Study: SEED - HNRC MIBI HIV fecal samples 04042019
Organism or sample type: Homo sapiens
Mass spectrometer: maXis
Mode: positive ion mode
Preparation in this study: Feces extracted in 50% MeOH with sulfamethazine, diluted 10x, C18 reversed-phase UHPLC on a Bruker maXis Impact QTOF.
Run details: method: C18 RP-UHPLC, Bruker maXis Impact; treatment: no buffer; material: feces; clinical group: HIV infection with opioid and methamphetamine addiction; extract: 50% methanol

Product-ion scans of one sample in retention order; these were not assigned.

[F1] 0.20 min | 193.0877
≤ 25 %: [68.049 81.034 83.059 110.072 125.070 135.047 153.065]
> 25 %: [95.059 96.066 97.074 109.075 124.084 126.101 170.091]

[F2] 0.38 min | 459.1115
≤ 25 %: [95.021 113.052 152.055 153.058 229.152 230.058 230.156 231.061 232.053 233.103 248.075 252.041 258.129]
> 25 %: [112.049]

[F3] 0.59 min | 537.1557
≤ 25 %: [126.050 168.060 219.018 237.048 238.043 239.042 258.089 279.134 281.074 281.108 282.067 283.071]
> 25 %: [236.045 280.071]

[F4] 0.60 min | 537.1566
≤ 25 %: [138.051 195.015 219.020 237.047 238.042 280.194 281.075 281.110 282.068]
> 25 %: [236.045 280.071]

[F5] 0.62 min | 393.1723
≤ 25 %: [132.100 140.067 145.059 169.097 214.107 232.119 260.085 355.185]
> 25 %: [393.172]

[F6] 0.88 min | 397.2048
≤ 25 %: [86.094 146.062 159.089 188.070 189.073 236.137 332.164 353.180 379.193 380.216]
> 25 %: [397.205]

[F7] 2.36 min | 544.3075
≤ 25 %: [86.095 87.097 131.117 133.058 171.111 173.055 197.126 214.152 225.121 229.154 243.151 303.168]
> 25 %: [190.082 242.150]

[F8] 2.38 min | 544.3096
≤ 25 %: [171.109 173.053 197.129 208.097 544.306]
> 25 %: [86.095 131.116 133.059 190.079 214.153 225.122 242.148 243.153 303.165]

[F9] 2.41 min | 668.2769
≤ 25 %: [84.044 86.092 213.085 241.081 260.092 297.106 326.169 354.164 372.176 622.024]
> 25 %: [136.074 231.098 249.160 259.092]

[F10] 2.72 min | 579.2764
≤ 25 %: [132.077 160.094 261.140 270.123 276.106 393.174 456.222]
> 25 %: [159.091 159.111 187.105 260.137 275.099 288.132 292.126]

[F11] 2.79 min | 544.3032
≤ 25 %: [105.065 171.110 181.060 181.097 199.069 199.106 200.138 217.099 377.203 398.240 527.286]
> 25 %: [129.101 216.096 329.181]

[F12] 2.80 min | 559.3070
≤ 25 %: [70.063 157.094 171.112 185.091 203.102 216.138 234.122 240.132 302.166 327.165 359.174]
> 25 %: [143.116 215.137 300.154]

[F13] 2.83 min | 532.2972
≤ 25 %: [120.064 158.135 186.128 201.123 217.080 235.090 298.210 330.163 348.175 473.141]
> 25 %: [86.095 157.132 185.127 229.116]

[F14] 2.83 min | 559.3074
≤ 25 %: [86.096 120.079 126.052 130.062 204.102 215.137 229.153 234.120 282.146 301.159 302.163 359.170]
> 25 %: [203.101 300.154]

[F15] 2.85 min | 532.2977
≤ 25 %: [86.095 215.139 217.080 229.115 235.091 275.093 293.082 325.109 330.163]
> 25 %: [157.132 185.127 187.143 473.143 474.143]

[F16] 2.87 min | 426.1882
≤ 25 %: [128.061 129.065 144.087 155.058 157.046 172.082 175.033 183.066 190.091 215.138 312.191]
> 25 %: [143.084 171.079 189.089]

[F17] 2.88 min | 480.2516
≤ 25 %: [117.101 129.101 132.078 136.072 145.027 177.052 178.055 223.085 298.153 418.159]
> 25 %: [221.079 222.082 477.229 478.234]

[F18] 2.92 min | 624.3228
≤ 25 %: [196.143 197.127 214.153 229.153 393.969 442.280 455.986 475.993 477.989 540.006 558.017 571.320 615.316]
> 25 %: [622.029]

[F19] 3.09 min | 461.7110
≤ 25 %: [103.053 121.082 130.063 157.107 159.090 177.100 209.100 223.105 226.130 254.124 271.150 429.236 443.204]
> 25 %: [120.079]

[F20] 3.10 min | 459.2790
≤ 25 %: [103.052 112.085 121.084 130.063 159.088 177.101 187.142 223.107 226.128 243.154 254.127 271.151 429.238]
> 25 %: [120.079]

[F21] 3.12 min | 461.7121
≤ 25 %: [86.095 112.086 121.082 130.061 159.090 177.100 188.144 215.137 226.127 247.128 254.124 271.152]
> 25 %: [120.079 187.142]

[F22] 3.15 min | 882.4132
≤ 25 %: [297.107 558.317 568.295 587.315 749.374 882.410]
> 25 %: [187.143 215.138 259.091 344.181 372.177 473.223 474.228 586.308]

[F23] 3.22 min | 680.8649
≤ 25 %: [136.074 197.127 208.095 229.153 243.151 355.235 442.275 571.320 680.869]
> 25 %: [86.095 131.116 214.153 225.123 242.149]

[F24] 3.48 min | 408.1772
≤ 25 %: [115.053 129.065 141.067 144.087 155.061 172.082 173.082 190.093]
> 25 %: [128.060 143.084 171.079 189.089]

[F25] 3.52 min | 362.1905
≤ 25 %: [95.084 131.065 133.084 179.108 189.040 359.682]
> 25 %: [89.058 362.190]

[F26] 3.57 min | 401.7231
> 25 %: [85.026 89.059 99.043 115.956 130.063 132.081 133.083 159.089 261.126 347.165 349.181 358.201 375.197 391.192]

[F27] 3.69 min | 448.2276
≤ 25 %: [268.094 270.104 271.115 298.137 299.148 300.154 313.129 361.095 363.113]
> 25 %: [85.074 269.102 285.097 297.133 448.227]

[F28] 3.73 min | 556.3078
≤ 25 %: [70.065 86.094 89.058 120.079 133.084 234.165 300.189 305.156 349.182 393.208 437.235]
> 25 %: [187.106 233.163 261.158]

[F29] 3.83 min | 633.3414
≤ 25 %: [89.058 133.084 155.068 159.090 177.111 261.130 349.183 393.209 437.236 630.330 630.831 631.334 631.837]
> 25 %: [633.339]

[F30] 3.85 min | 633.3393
≤ 25 %: [89.058 133.085 177.111 261.129 305.156 349.182 393.209 437.234 481.262 630.330 630.832 631.330 631.837]
> 25 %: [633.338]

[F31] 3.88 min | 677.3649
≤ 25 %: [89.058 133.084 155.068 177.111 349.184 393.207 437.238 481.263 525.286 674.356 674.859 675.358 675.859]
> 25 %: [677.364]

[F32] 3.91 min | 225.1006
≤ 25 %: [137.052 145.040 154.059 158.070 167.098 186.065 200.081 211.061 214.083]
> 25 %: [136.049 166.096 172.049 212.069 213.075]

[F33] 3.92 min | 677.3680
≤ 25 %: [89.058 133.084 177.111 305.155 349.182 393.208 437.237 481.261 525.288 674.356 674.858 675.359 675.858]
> 25 %: [677.364]

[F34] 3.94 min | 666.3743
≤ 25 %: [87.041 137.060 217.104]
> 25 %: [89.059 133.084 177.110 261.130 305.157 349.182 393.208 437.233 481.261 525.285 569.316]

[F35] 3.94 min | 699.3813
≤ 25 %: [89.058 133.084 177.110 261.129 305.156 349.181 393.209 437.234 481.258 696.369 696.872 697.372 697.873]
> 25 %: [699.378]

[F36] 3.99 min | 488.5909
≤ 25 %: [133.086 233.068 305.154 311.148 349.183 393.124 393.210 436.167 462.180 486.921]
> 25 %: [437.239 481.261 486.588 488.591]

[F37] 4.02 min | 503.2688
≤ 25 %: [89.058 133.085 283.119 349.179 377.127 393.207 418.156 481.266 501.595]
> 25 %: [311.151 437.236 461.198 501.259 503.267]

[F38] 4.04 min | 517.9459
≤ 25 %: [89.059 133.085 233.067 277.095 305.156 349.186 393.208 398.342 437.238 481.268 501.156 515.934 516.269]
> 25 %: [517.944]

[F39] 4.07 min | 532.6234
≤ 25 %: [89.059 133.085 261.132 305.160 349.189 393.212 437.242 438.240 465.057 481.268 525.292 530.949]
> 25 %: [530.613 532.620]

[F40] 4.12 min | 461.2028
≤ 25 %: [85.076 86.083 282.114 284.126 285.135 299.117 312.158 313.168 344.152 377.133 378.135]
> 25 %: [283.122 311.154 461.202]

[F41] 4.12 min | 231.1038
≤ 25 %: [137.056 166.098 186.066 200.082 212.073 213.078 217.110]
> 25 %: [85.076 136.051 154.061 225.080 226.087 227.094 228.103]

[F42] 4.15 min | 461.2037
≤ 25 %: [85.076 123.024 282.116 284.125 297.137 299.118 312.157 313.168 344.152 377.133 378.136]
> 25 %: [283.123 311.154 461.204]

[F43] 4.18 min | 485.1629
≤ 25 %: [123.017 175.012 204.076 208.071 215.045 216.077 232.070 248.049 300.078 332.103 357.137]
> 25 %: [247.047 304.106 485.163]

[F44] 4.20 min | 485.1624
≤ 25 %: [123.017 175.014 208.071 216.075 258.054 261.096 286.047 300.081 340.112 357.143]
> 25 %: [204.077 247.045 304.104 485.161]

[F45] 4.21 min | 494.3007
≤ 25 %: [397.335 398.340 399.343 414.257 416.345 417.352 469.266 491.349 494.300]
> 25 %: [396.331 414.342 415.343]

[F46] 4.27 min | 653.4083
≤ 25 %: [126.053 133.086 144.066 339.275 525.289 635.348 650.693 651.031]
> 25 %: [138.055 168.065 186.077 204.087 650.027 650.359]

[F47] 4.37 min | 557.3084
≤ 25 %: [89.058 131.068 133.085 166.089 177.114 406.107 435.217 555.635]
> 25 %: [555.300 557.309]

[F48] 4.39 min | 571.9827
≤ 25 %: [89.058 131.070 133.084 144.074 166.089 188.102 221.137 311.153 353.243 377.127 569.309 569.977 570.307]
> 25 %: [571.983]

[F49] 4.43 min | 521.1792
≤ 25 %: [130.084 283.117 312.151 344.148 377.125 392.138 393.122 418.152 461.193 480.207]
> 25 %: [311.148 479.205 503.205 504.209]

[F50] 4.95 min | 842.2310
≤ 25 %: [80.053 87.041 144.075 155.096 175.093 188.100 221.139]
> 25 %: [89.058 102.065 124.080 133.083 146.091 177.110 842.230]

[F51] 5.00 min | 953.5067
≤ 25 %: [86.092 110.067 159.087 188.099 199.103 217.096 232.125 235.115 330.183 442.263 628.331]
> 25 %: [216.094 329.177 953.515]

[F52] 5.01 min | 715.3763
≤ 25 %: [86.093 89.056 105.062 110.068 129.098 133.081 159.086 181.056 188.097 199.066 199.174 217.096]
> 25 %: [216.092 329.175]

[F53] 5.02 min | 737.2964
≤ 25 %: [89.057 124.077 177.107 292.144 422.203 467.199 575.243 602.269 629.254]
> 25 %: [133.081 440.216 441.219 466.193 628.240]

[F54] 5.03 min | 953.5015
≤ 25 %: [110.066 129.098 133.081 155.064 177.108 188.102 217.094 330.176 442.260 443.261 847.394]
> 25 %: [216.092 329.176 953.498]

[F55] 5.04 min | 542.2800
≤ 25 %: [73.024 87.040 89.056 102.065 124.077 133.082 137.057 162.017 163.111 177.108 339.166 381.178 483.206]
> 25 %: [162.108]

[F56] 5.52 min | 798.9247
≤ 25 %: [89.058 133.084 337.249 355.263 356.265 373.273 374.277 391.283 392.287 408.310 414.269 429.227 431.278]
> 25 %: [413.266]

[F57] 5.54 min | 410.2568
≤ 25 %: [133.100 145.100 147.115 159.115 161.130 173.130 199.144 213.162 319.241 338.255 373.273]
> 25 %: [337.252 355.261 356.266]

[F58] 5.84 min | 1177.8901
≤ 25 %: [339.267 359.284 375.288 376.292 393.299 785.593 786.596]
> 25 %: [357.278 358.281]

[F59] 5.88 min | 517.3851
≤ 25 %: [431.250 432.251 449.260 450.266 487.375 488.381 514.322 515.371]
> 25 %: [517.386]

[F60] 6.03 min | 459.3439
≤ 25 %: [457.327]
> 25 %: [459.343]
